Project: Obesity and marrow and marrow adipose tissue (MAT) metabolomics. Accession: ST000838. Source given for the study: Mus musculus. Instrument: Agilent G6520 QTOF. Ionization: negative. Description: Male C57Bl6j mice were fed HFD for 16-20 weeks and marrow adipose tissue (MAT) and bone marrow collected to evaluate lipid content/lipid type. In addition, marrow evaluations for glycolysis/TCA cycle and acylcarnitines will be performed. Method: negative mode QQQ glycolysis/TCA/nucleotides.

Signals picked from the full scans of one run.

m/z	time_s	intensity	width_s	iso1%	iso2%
729.366	1687	4.7e2	13	-	-
434.300	1688	4.3e2	12	-	-
505.284	1689	6.2e2	11	-	-
276.052	1689	5.1e2	10	-	-
337.899	1690	8.8e2	58	-	-
473.272	1690	7.0e2	7	-	-
338.895	1690	5.3e2	10	-	-
415.177	1690	4.8e2	12	-	-
329.086	1690	3.7e2	7	-	-
284.270	1691	8.8e2	8	-	-
332.916	1691	5.4e2	26	-	-
214.915	1691	5.2e2	13	-	-
446.234	1691	5.1e2	9	-	-
348.877	1692	6.8e2	18	-	-
314.903	1692	6.4e2	18	-	-
180.989	1692	6.0e2	35	-	-
253.016	1692	5.5e2	18	-	-
527.280	1692	5.2e2	7	-	-
130.087	1692	4.5e2	21	-	-
275.105	1692	4.5e2	7	-	-
664.337	1692	3.8e2	16	-	-
325.180	1693	8.0e2	7	-	-
458.219	1693	5.9e2	10	-	-
464.266	1693	4.1e2	7	-	-
265.151	1694	5.5e2	10	-	-
485.270	1694	4.3e2	11	-	-
530.318	1695	8.3e2	38	-	-
673.349	1695	4.6e2	17	-	-
490.283	1696	7.0e2	41	-	-
241.216	1696	4.8e2	24	-	-
134.893	1697	8.8e2	65	-	-
227.202	1697	7.6e2	10	-	-
270.902	1697	6.5e2	22	-	-
194.907	1697	6.3e2	34	-	-
444.863	1697	4.9e2	16	-	-
579.329	1697	4.7e2	31	-	-
171.138	1699	4.6e2	14	-	-
637.336	1699	4.6e2	19	-	-
727.359	1699	4.5e2	11	-	-
272.884	1700	5.3e2	41	-	-
